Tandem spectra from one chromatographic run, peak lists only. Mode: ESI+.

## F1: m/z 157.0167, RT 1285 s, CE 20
(98.9759 100%)

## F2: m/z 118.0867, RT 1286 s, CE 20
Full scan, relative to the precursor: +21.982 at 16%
(118.0857 100%)

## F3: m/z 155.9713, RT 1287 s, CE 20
(98.9756 100%)

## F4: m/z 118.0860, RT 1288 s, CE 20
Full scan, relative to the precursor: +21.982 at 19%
(118.0855 100%)

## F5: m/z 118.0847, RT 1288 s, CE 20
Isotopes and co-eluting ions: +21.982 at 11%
(118.0860 100%)

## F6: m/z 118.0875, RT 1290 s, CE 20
(118.0860 100%)

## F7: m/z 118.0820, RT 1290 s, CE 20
(118.0865 100%)

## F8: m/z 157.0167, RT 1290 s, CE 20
(98.9757 100%)

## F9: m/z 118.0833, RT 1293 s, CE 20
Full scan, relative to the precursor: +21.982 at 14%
(118.0851 100%)

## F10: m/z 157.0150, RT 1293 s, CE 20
(98.9754 100%)

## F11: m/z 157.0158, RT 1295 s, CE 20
(98.9756 100%)

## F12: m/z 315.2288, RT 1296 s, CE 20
(315.2354 100%)

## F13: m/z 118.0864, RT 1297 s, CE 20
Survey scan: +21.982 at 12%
(118.0857 100%)

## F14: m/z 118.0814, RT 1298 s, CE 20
(118.0858 100%)

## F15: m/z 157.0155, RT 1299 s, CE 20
(98.9759 100%)

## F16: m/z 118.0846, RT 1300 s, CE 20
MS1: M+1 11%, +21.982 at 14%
(118.0861 100%)

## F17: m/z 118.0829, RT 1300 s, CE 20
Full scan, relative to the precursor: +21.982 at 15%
(118.0855 100%)

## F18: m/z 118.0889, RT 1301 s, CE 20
(118.0855 100%)

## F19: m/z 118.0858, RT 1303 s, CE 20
(118.0868 100%)

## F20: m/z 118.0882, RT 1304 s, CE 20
(118.0848 100%)

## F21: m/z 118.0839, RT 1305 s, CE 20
(118.0855 100%)

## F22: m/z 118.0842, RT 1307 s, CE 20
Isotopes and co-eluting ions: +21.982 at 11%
(118.0851 100%)

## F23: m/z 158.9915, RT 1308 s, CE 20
(98.9759 100%)

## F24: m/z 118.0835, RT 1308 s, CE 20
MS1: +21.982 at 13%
(118.0858 100%)

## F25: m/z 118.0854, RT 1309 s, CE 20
(118.0854 100%)

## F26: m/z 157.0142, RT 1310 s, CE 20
(98.9756 100%)

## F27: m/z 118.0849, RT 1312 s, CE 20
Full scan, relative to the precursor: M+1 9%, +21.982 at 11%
(118.0871 100%)

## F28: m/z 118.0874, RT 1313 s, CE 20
(118.0867 100%)

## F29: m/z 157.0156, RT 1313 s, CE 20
(98.9761 100%)

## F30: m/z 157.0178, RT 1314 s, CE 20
(98.9756 100%)
(116.9853 62%)

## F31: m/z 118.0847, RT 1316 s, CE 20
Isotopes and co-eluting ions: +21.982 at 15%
(118.0853 100%)

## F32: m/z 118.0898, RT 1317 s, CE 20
(118.0863 100%)

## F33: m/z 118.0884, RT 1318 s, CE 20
(118.0855 100%)

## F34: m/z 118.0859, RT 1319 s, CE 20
(118.0859 100%)

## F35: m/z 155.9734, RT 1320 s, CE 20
(98.9749 100%)

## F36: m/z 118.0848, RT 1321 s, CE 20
(118.0861 100%)

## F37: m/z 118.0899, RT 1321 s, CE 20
(118.0861 100%)

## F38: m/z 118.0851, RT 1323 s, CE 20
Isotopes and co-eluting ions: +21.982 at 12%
(118.0862 100%)

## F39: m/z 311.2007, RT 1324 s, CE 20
(311.2044 100%)

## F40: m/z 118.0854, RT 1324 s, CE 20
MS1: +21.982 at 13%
(118.0863 100%)

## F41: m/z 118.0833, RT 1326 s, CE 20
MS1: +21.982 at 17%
(118.0854 100%)

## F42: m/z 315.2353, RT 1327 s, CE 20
(315.2328 100%)

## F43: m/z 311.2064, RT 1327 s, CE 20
(311.2013 100%)

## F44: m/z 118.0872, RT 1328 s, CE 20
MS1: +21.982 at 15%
(118.0855 100%)

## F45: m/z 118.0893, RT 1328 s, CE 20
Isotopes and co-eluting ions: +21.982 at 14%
(118.0854 100%)

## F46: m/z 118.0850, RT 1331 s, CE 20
(118.0850 100%)

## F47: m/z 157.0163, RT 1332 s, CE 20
(98.9753 100%)

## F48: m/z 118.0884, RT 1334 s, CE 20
(118.0863 100%)

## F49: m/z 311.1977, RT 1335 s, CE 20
(311.2027 100%)

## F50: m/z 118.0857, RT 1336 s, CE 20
(118.0861 100%)

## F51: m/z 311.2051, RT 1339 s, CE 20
(311.2043 100%)

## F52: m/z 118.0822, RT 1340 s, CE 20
(118.0861 100%)

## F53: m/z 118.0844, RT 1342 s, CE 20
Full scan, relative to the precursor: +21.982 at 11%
(118.0858 100%)

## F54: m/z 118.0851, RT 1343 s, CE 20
(118.0859 100%)

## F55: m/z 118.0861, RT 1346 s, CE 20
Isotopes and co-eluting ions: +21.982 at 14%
(118.0859 100%)

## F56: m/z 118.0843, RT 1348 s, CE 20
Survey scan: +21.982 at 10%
(118.0857 100%)

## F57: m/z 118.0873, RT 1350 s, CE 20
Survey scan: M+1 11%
(118.0863 100%)

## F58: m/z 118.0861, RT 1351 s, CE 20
(118.0858 100%)

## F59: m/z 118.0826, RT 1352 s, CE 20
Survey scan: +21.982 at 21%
(118.0856 100%)

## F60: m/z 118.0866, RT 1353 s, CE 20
(118.0855 100%)

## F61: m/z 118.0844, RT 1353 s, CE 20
(118.0863 100%)

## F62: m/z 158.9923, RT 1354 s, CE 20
(98.9762 100%)

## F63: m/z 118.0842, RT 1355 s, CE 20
(118.0850 100%)

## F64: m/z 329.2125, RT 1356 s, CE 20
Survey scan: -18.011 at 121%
(329.2150 100%)

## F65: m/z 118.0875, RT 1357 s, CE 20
(118.0864 100%)

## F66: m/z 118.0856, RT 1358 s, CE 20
(118.0860 100%)

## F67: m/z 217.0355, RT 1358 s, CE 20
(98.9763 100%)
(116.9855 30%)

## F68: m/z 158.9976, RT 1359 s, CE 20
(98.9757 100%)

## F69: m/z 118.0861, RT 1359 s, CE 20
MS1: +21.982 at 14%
(118.0854 100%)

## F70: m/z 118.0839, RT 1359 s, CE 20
(118.0859 100%)

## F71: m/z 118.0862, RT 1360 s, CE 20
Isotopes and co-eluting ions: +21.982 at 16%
(118.0862 100%)

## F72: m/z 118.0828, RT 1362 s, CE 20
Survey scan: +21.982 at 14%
(118.0849 100%)

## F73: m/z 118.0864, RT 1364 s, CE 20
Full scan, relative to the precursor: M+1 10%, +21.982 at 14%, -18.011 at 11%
(118.0854 100%)

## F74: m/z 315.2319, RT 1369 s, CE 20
(315.2332 100%)

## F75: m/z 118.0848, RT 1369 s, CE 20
(118.0862 100%)

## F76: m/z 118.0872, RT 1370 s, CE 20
(118.0857 100%)

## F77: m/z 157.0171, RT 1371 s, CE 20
(98.9761 100%)
(116.9860 74%)

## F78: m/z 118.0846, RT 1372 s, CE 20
(118.0859 100%)

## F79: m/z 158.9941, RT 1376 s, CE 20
(98.9764 100%)

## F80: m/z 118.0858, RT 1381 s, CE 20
(118.0857 100%)

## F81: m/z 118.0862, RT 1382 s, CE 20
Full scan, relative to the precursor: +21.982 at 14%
(118.0857 100%)

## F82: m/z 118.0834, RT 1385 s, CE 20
(118.0861 100%)

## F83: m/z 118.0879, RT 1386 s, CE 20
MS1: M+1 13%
(118.0857 100%)

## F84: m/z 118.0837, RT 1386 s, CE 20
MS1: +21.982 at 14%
(118.0862 100%)

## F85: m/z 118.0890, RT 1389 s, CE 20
(118.0853 100%)

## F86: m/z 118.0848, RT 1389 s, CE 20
(118.0853 100%)

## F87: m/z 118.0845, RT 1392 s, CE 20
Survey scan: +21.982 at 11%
(118.0866 100%)

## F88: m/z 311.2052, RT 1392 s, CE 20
(311.2021 100%)

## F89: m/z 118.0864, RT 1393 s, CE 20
(118.0860 100%)

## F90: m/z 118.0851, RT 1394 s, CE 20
(118.0864 100%)

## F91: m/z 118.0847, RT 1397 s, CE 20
(118.0856 100%)

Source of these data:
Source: Homo sapiens
MS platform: Bruker Impact II QqTOF
Preparation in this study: Serum extracted with methanol and methyl tert-butyl ether, polar phase reconstituted in acetonitrile/water; HILIC (SeQuant ZIC-pHILIC) LC-MS/MS on Bruker Impact II QqTOF, data-dependent acquisition, positive mode.
Study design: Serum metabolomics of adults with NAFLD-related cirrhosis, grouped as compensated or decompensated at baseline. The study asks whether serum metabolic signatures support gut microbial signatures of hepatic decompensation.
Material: serum
Method: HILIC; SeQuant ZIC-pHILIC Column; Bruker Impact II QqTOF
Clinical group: compensated NAFLD-related cirrhosis
Title: Cirrhosis-related metabolomics study
